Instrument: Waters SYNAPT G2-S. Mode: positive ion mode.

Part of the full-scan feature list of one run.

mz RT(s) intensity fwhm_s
137.959 222 2.8e2 5
105.027 222 1.7e2 5
250.949 222 9.2e1 6
154.986 222 7.7e1 4
122.054 222 1.6e2 12
93.006 222 9.7e1 9
126.980 223 1.4e2 4
133.095 223 1.2e2 6
236.935 223 9.1e1 7
216.096 223 1.1e2 4
92.959 223 1.1e2 11
179.101 224 1.8e2 2
170.090 224 1.4e2 11
181.103 224 1.4e2 9
96.965 224 6.2e1 4
170.972 225 3.8e2 6
280.870 225 9.2e1 14
138.958 225 1.3e2 26
172.145 225 6.5e1 5
161.092 226 1.8e2 14
284.292 226 1.4e2 13
197.123 226 1.4e2 14
281.049 226 1.0e2 5
173.073 226 4.0e2 6
140.960 226 3.2e2 4
99.962 226 1.4e2 12
136.915 226 1.4e2 8
199.175 226 1.4e2 6
158.968 226 1.3e2 8
131.076 226 1.2e2 9
109.963 226 9.3e1 9
191.936 228 3.7e2 4
200.140 228 3.3e2 8
161.006 228 2.6e2 7
136.925 228 2.0e2 4
138.966 228 1.4e2 9
94.954 228 1.1e2 6
171.143 230 3.3e2 24
172.128 230 2.0e2 9
413.270 230 2.0e2 11
177.122 230 2.0e2 7
152.974 230 1.1e2 9
391.265 230 8.6e1 4
127.949 231 1.3e2 12
93.968 231 1.0e2 4
284.237 231 2.0e2 4
110.003 231 1.9e2 8
192.142 231 1.7e2 12
174.142 231 1.1e2 6
102.006 232 4.0e2 2
154.975 232 2.4e2 4
241.881 232 1.8e2 6
172.971 232 1.7e2 5
209.923 232 2.9e2 17
199.176 232 1.8e2 7
115.000 232 1.1e2 10
125.101 232 1.0e2 3
195.998 232 8.8e1 6
159.111 233 1.6e2 5
181.929 233 1.6e2 3
183.090 234 1.8e2 4
157.077 234 9.3e1 7
140.060 234 9.2e1 5
168.008 234 7.6e1 4
184.987 234 2.5e2 7
135.038 234 1.1e2 6
270.918 234 1.5e2 4
56.935 234 7.0e1 5
230.887 235 4.4e2 3
136.915 235 2.6e2 4
170.092 235 1.3e2 3
154.980 236 3.3e2 3
90.969 236 1.8e2 8
144.986 236 8.0e1 5
147.073 236 1.4e2 11
207.979 236 1.2e2 11
103.949 236 8.1e1 7
101.956 237 2.3e2 2
413.273 237 2.0e2 5
118.080 237 2.0e2 8
100.925 237 1.9e2 12
193.924 237 1.8e2 7
220.933 237 1.4e2 3
187.121 237 1.3e2 6
168.948 238 1.5e2 8
391.264 238 1.4e2 7
368.271 238 9.3e1 6
302.078 238 9.0e1 6
222.126 238 8.3e1 5
126.981 238 1.8e2 6
190.932 238 1.2e2 11
209.926 239 1.6e2 5
429.245 239 1.5e2 6
130.002 239 1.4e2 6
86.946 239 5.7e1 6
159.962 241 1.2e2 6
142.953 241 1.1e2 11
149.017 241 2.2e2 5
219.052 241 1.8e2 9
94.958 241 1.6e2 18
